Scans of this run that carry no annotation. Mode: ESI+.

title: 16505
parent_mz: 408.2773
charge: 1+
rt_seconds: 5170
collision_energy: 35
ms2:
  391.1207: 100
  341.3800: 98
  390.4229: 90
  389.7250: 86
  359.0638: 59
  323.2841: 56
  233.2036: 41
  257.0967: 31
  327.9672: 29
  157.0185: 28
  337.3596: 27
  348.2209: 24
  372.9816: 24
  342.9823: 21
  355.2207: 18
  161.1515: 16
  142.9468: 16
  135.1428: 15
  290.0790: 15
  372.1709: 14
  241.1541: 14
  362.3568: 13

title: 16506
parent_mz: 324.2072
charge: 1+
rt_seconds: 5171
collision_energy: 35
ms2:
  268.1333: 100
  212.0938: 3

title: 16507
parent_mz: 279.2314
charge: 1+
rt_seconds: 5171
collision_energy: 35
ms2:
  261.1488: 100
  243.1548: 37
  204.9406: 25
  223.1514: 19
  209.1189: 18
  109.0141: 16
  166.9156: 15
  165.0942: 15
  197.1002: 13
  221.1712: 11
  123.0338: 10
  195.1526: 10
  94.9114: 10
  148.9289: 8
  147.1032: 7
  179.1407: 7
  237.2753: 7
  140.9815: 6
  173.1677: 6
  80.9123: 6
  234.9866: 5
  181.0658: 5

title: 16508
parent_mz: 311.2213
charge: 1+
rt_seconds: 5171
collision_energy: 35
ms2:
  293.2260: 100
  253.1714: 7
  251.1136: 6
  182.9799: 4
  132.8398: 3
  275.0345: 3

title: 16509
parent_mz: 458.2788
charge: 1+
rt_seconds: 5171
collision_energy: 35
ms2:
  440.2105: 100
  409.2711: 81
  427.0600: 33
  439.4529: 31
  428.1187: 17
  441.2052: 17
  448.7454: 16
  332.2947: 14
  412.2686: 12
  294.2782: 11
  363.3769: 11
  423.2372: 10
  208.7870: 10
  381.2961: 9
  422.5174: 9
  454.8359: 8
  301.1700: 8
  400.4361: 8
  390.3434: 8
  337.2104: 6
  425.3142: 6
  369.9415: 6

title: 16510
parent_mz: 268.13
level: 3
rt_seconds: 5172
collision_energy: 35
ms2:
  212.1166: 100
  252.2032: 5

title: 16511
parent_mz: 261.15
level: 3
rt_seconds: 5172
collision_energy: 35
ms2:
  243.2360: 100
  189.1867: 18
  176.9822: 14
  233.4414: 14
  215.3193: 13
  149.2265: 12
  216.9242: 12
  173.3911: 9
  219.2971: 8
  191.2498: 8
  133.0612: 8
  106.8517: 7
  203.2787: 6
  109.0286: 5
  159.1931: 5
  93.0157: 5
  118.9827: 5
  179.0943: 5
  205.3628: 4
  165.0165: 3
  160.8671: 3
  151.0071: 3

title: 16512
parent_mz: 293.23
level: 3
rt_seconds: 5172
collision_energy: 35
ms2:
  275.2048: 100
  235.2747: 34
  247.3334: 30
  135.2263: 27
  179.0440: 20
  141.0079: 17
  264.9400: 15
  197.2870: 14
  233.3721: 14
  231.4223: 11
  209.2146: 11
  189.2258: 10
  257.2905: 10
  194.2401: 8
  112.3797: 8
  151.0174: 7
  249.4703: 6
  139.0491: 4
  109.0604: 3
  239.0144: 3

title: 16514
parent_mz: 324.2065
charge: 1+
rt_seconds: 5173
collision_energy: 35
ms2:
  268.1586: 100
  212.1453: 3

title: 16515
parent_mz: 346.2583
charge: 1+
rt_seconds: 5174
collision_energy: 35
ms2:
  328.2277: 100
  329.0667: 66
  275.3149: 25
  293.2604: 24
  310.3119: 22
  315.1580: 21
  326.9227: 17
  163.1301: 12
  183.1290: 12
  211.1563: 11
  268.9831: 11
  227.1674: 11
  296.8208: 10
  206.8146: 10
  169.0572: 10
  196.9826: 10
  261.2321: 10
  257.2811: 8
  165.0422: 8
  170.8983: 8
  304.8588: 7
  251.1914: 7

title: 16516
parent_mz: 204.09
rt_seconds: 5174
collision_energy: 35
ms2:
  143.9219: 100
  167.9824: 80
  186.0017: 50
  113.8810: 47
  125.9209: 47
  138.0273: 26
  156.0227: 19
  95.9607: 9
  144.9725: 9
  161.9773: 6
  126.9926: 5
  96.9025: 4
  150.0361: 3
  187.0360: 2
  84.0389: 2

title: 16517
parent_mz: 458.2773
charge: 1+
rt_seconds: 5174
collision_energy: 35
ms2:
  440.2894: 100
  441.0799: 64
  408.8861: 43
  427.0358: 37
  314.1346: 35
  251.1814: 26
  429.1782: 21
  383.3414: 18
  429.9526: 16
  198.0692: 10
  254.8086: 9

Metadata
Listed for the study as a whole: food metagenome, blank sample
Mass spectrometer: LTQ-FT (Thermo Fisher Scientific)
This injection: food: Lactic acid bacteria beverages; organism: food metagenome
Title: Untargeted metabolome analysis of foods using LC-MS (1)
